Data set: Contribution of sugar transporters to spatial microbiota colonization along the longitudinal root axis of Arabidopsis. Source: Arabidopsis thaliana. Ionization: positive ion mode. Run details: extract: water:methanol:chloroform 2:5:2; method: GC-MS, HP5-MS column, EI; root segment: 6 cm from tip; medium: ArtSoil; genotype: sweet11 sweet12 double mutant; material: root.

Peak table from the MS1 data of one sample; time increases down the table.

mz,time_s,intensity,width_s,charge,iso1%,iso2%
184.0,1206,8.9e2,3,-,-,-
141.0,1206,8.8e2,3,-,-,-
85.1,1206,2.6e3,3,-,-,-
70.1,1206,2.4e3,2,-,-,-
113.0,1206,2.4e3,2,-,-,-
139.1,1206,1.9e3,2,-,-,-
173.0,1206,1.9e3,2,-,-,-
215.0,1206,1.8e3,2,-,-,-
228.1,1206,1.8e3,2,-,-,-
123.0,1206,1.6e3,2,-,-,-
120.9,1206,9.1e2,3,-,-,-
313.2,1206,6.2e3,2,1,33,14
329.2,1206,5.0e3,2,1,30,-
83.1,1206,4.5e3,2,-,-,-
132.0,1206,4.4e3,3,-,-,-
97.0,1206,4.1e3,3,-,-,-
213.1,1206,3.7e3,2,1,21,-
71.1,1206,3.7e3,3,-,-,-
145.0,1206,3.3e3,2,-,-,-
159.0,1206,3.2e3,2,1,20,-
247.1,1206,2.9e3,2,1,23,-
143.0,1206,2.7e3,2,-,-,-
112.1,1206,2.5e3,2,-,-,-
169.1,1206,2.4e3,2,-,-,-
231.1,1206,2.4e3,2,-,-,-
156.0,1206,2.1e3,3,-,-,-
172.0,1206,2.1e3,2,-,-,-
246.1,1206,2.0e3,2,-,-,-
66.9,1206,2.0e3,14,-,-,-
84.0,1206,1.9e3,2,-,-,-
99.0,1206,1.9e3,2,-,-,-
82.0,1206,1.9e3,2,-,-,-
116.0,1206,1.7e3,3,-,-,-
171.0,1206,1.4e3,2,-,-,-
138.0,1206,8.8e2,2,-,-,-
95.1,1206,3.5e3,2,-,-,-
98.0,1206,3.1e3,2,-,-,-
157.0,1206,2.2e3,2,-,-,-
109.0,1206,2.0e3,2,-,-,-
170.1,1206,1.8e3,2,-,-,-
297.2,1206,1.7e3,2,-,-,-
238.2,1206,1.5e3,2,-,-,-
257.0,1206,1.1e3,3,-,-,-
117.0,1206,6.7e3,3,-,-,-
129.0,1206,5.8e3,2,-,-,-
111.1,1206,5.0e3,2,-,-,-
91.0,1206,2.8e3,2,-,-,-
229.1,1206,2.3e3,2,-,-,-
81.0,1206,2.2e3,3,-,-,-
469.3,1206,1.6e3,2,-,-,-
367.3,1206,1.4e3,2,1,38,27
154.1,1206,1.2e3,3,-,-,-
110.0,1206,1.2e3,4,-,-,-
125.0,1206,1.1e3,3,-,-,-
206.0,1206,1.1e3,2,-,-,-
255.0,1206,9.2e2,7,-,-,-
204.1,1207,5.8e3,2,-,-,-
386.2,1207,1.3e3,2,1,30,-
68.0,1207,1.1e3,2,-,-,-
328.1,1207,1.0e3,3,-,-,-
185.0,1207,4.2e3,2,-,-,-
296.1,1207,1.4e3,2,-,-,-
186.0,1207,1.0e3,2,-,-,-
203.0,1211,1.2e3,2,-,-,-
192.0,1213,8.8e2,2,-,-,-
96.7,1216,1.4e3,1,-,-,-
369.0,1220,1.4e3,2,-,-,-
221.1,1220,4.1e3,2,1,24,17
295.0,1220,2.1e3,2,1,29,21
254.9,1223,9.4e2,12,-,-,-
205.9,1226,9.0e2,3,-,-,-
361.1,1227,9.4e2,2,1,36,-
399.3,1227,4.4e3,2,1,38,12
203.0,1227,1.2e3,2,-,-,-
106.9,1228,1.1e3,24,-,-,-
243.0,1231,9.5e2,2,-,-,-
242.0,1231,1.4e3,2,-,-,-
361.1,1231,1.7e3,2,-,-,-
314.1,1231,1.1e3,2,-,-,-
178.9,1231,1.2e3,3,-,-,-
218.1,1232,1.9e3,2,-,-,-
259.0,1232,1.2e3,2,-,-,-
373.0,1232,1.0e3,1,-,-,-
389.0,1232,1.0e3,1,-,-,-
451.1,1232,1.6e3,2,1,41,-
348.1,1232,1.4e3,2,1,37,23
218.9,1232,9.2e2,2,-,-,-
202.0,1234,1.3e3,4,-,-,-
184.1,1234,1.6e3,2,-,-,-
143.1,1234,3.6e3,2,-,-,-
97.0,1234,3.3e3,3,-,-,-
139.0,1234,2.6e3,2,-,-,-
203.0,1234,2.2e3,2,-,-,-
166.0,1234,2.2e3,2,-,-,-
137.0,1234,9.1e2,1,-,-,-
68.0,1234,8.8e2,2,-,-,-
83.1,1235,5.3e3,2,-,-,-
113.1,1235,4.6e3,2,-,-,-
84.1,1235,4.2e3,2,-,-,-
98.0,1235,3.0e3,2,-,-,-
268.0,1235,1.2e3,2,-,-,-
137.9,1235,1.0e3,2,-,-,-
297.2,1235,2.0e3,2,1,28,-
125.0,1235,1.8e3,2,-,-,-
82.0,1235,1.7e3,2,-,-,-
158.0,1235,1.6e3,2,-,-,-
157.0,1235,1.5e3,4,-,-,-
111.0,1235,1.4e3,3,-,-,-
121.0,1235,1.3e3,2,-,-,-
271.0,1235,1.2e3,2,1,31,-
315.1,1235,1.1e3,2,-,-,-
332.0,1235,9.2e2,14,-,-,-
361.1,1235,4.3e3,2,1,39,19
117.0,1235,4.7e3,2,-,-,-
116.0,1235,1.9e3,2,-,-,-
161.0,1235,1.7e3,2,-,-,-
218.0,1240,1.9e3,5,-,-,-
333.1,1240,9.0e2,2,-,-,-
271.0,1240,1.2e3,3,-,-,-
217.1,1240,6.7e3,3,-,-,-
206.0,1240,1.8e3,2,-,-,-
169.0,1240,1.5e3,3,-,-,-
243.0,1240,1.1e3,2,-,-,-
494.2,1240,9.4e2,2,1,48,28
245.0,1240,9.2e2,3,-,-,-
362.1,1243,1.2e3,1,-,-,-
117.0,1243,5.0e3,2,-,-,-
132.0,1243,3.5e3,3,-,-,-
129.0,1243,3.0e3,3,-,-,-
361.1,1243,2.8e3,2,-,-,-
145.1,1243,2.7e3,3,-,-,-
425.4,1243,2.4e3,1,1,43,-
440.3,1243,1.2e3,1,-,-,-
85.1,1244,8.8e2,2,-,-,-
160.9,1244,9.3e2,4,-,-,-
329.0,1244,1.7e3,3,1,29,-
280.0,1244,1.7e3,2,-,-,-
163.0,1244,1.2e3,2,-,-,-
279.0,1244,3.6e3,2,-,-,-
339.0,1244,2.7e3,2,-,-,-
489.0,1244,1.9e3,2,1,45,-
461.0,1244,1.7e3,2,-,-,-
206.0,1244,1.6e3,2,-,-,-
359.0,1244,1.4e3,2,1,37,-
339.9,1244,1.2e3,2,-,-,-
210.0,1244,1.2e3,7,-,-,-
400.0,1244,1.1e3,2,-,-,-
284.9,1244,9.3e2,2,-,-,-
401.0,1244,6.7e3,2,1,35,27
505.1,1244,6.0e3,2,1,45,19
326.9,1244,6.0e3,2,-,-,-
415.0,1244,5.9e3,2,1,45,25
342.0,1244,5.2e3,2,-,-,-
265.0,1244,4.5e3,2,1,29,-
205.0,1244,3.9e3,2,-,-,-
325.0,1244,3.6e3,2,1,35,-
371.1,1244,2.6e3,2,1,32,15
398.9,1244,2.5e3,2,-,-,-
433.0,1244,2.2e3,2,1,31,-
475.0,1244,1.9e3,2,-,-,-
353.0,1244,1.5e3,2,-,-,-
250.9,1244,1.4e3,2,1,27,-
219.0,1244,1.4e3,3,-,-,-
413.0,1244,1.3e3,2,-,-,-
535.0,1244,1.1e3,2,1,46,-
476.0,1244,1.0e3,2,-,-,-
343.0,1245,3.5e3,2,1,29,-
327.9,1245,2.3e3,2,-,-,-
458.9,1245,1.4e3,1,1,48,-
577.1,1245,1.1e3,2,-,-,-
531.3,1245,1.2e3,2,-,-,-
96.9,1250,2.1e3,24,-,-,-
362.1,1251,9.5e2,2,-,-,-
204.0,1251,3.8e3,3,-,-,-
284.0,1251,1.0e3,3,-,-,-
361.1,1251,2.3e3,2,-,-,-
85.1,1255,1.0e3,2,-,-,-
169.0,1256,1.8e3,2,-,-,-
271.0,1256,1.1e3,2,-,-,-
315.0,1256,1.0e3,2,-,-,-
361.1,1256,4.6e3,2,1,35,19
196.0,1256,1.6e3,2,-,-,-
243.0,1256,1.4e3,2,1,19,-
264.8,1258,9.1e2,2,-,-,-
451.1,1259,1.5e3,2,-,-,-
156.1,1259,1.2e3,2,-,-,-
312.0,1260,1.1e3,1,-,-,-
361.1,1260,2.4e3,2,1,33,20
206.0,1260,9.5e2,3,-,-,-
295.1,1266,2.4e3,2,1,31,-
369.0,1266,1.3e3,2,1,41,-
221.0,1266,4.2e3,2,1,25,23
231.1,1267,1.2e3,2,-,-,-
98.0,1267,3.6e3,2,-,-,-
70.1,1267,2.5e3,2,-,-,-
84.0,1267,2.4e3,2,-,-,-
171.0,1267,1.6e3,2,-,-,-
154.1,1267,1.3e3,2,-,-,-
138.0,1267,1.3e3,2,-,-,-
111.1,1267,5.3e3,2,-,-,-
